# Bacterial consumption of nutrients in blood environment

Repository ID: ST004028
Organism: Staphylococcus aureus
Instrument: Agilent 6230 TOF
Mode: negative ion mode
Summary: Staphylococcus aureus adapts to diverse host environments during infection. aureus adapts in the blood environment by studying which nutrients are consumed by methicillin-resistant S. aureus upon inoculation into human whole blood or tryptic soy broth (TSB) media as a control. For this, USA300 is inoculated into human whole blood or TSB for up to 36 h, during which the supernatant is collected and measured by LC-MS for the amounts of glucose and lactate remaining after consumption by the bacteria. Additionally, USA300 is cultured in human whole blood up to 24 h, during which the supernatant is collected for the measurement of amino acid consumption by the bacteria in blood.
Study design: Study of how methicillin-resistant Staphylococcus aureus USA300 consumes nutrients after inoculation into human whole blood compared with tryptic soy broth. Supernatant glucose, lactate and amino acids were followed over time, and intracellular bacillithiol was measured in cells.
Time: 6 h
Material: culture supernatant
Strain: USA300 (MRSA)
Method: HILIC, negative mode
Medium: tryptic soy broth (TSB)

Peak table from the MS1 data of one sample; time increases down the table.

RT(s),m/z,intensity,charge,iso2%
187,366.027,6.8e3,-,-
187,909.467,6.2e3,-,-
187,373.065,5.9e3,-,-
187,398.158,5.7e3,-,-
187,403.998,5.7e3,-,-
188,355.089,6.1e3,-,-
188,501.131,5.8e3,-,-
189,463.999,1.8e4,-,-
189,303.085,1.4e4,-,-
189,828.231,7.8e3,-,-
189,182.028,7.7e3,-,-
189,450.142,5.9e3,-,-
190,386.080,2.6e4,-,-
190,350.098,2.4e4,-,-
190,587.249,1.8e4,-,-
190,567.191,1.1e4,-,-
190,521.955,1.0e4,-,-
190,603.243,1.0e4,-,-
190,264.067,9.3e3,-,-
190,472.169,8.5e3,-,-
190,156.924,7.8e3,-,-
190,352.099,7.6e3,-,-
190,823.875,5.8e3,-,-
191,480.164,1.1e4,-,-
191,181.023,8.7e3,-,-
191,394.845,7.6e3,-,-
191,502.182,7.4e3,-,-
191,639.299,7.0e3,-,-
191,479.165,6.5e3,-,-
191,641.916,6.3e3,-,-
192,313.113,1.2e4,-,-
192,512.108,9.6e3,-,-
192,269.126,7.9e3,-,-
192,906.457,7.6e3,-,-
192,507.180,7.0e3,-,-
192,451.134,6.9e3,-,-
192,1038.007,6.2e3,-,-
193,327.129,3.5e4,-,-
193,409.115,2.3e4,-,-
193,195.049,2.0e4,-,-
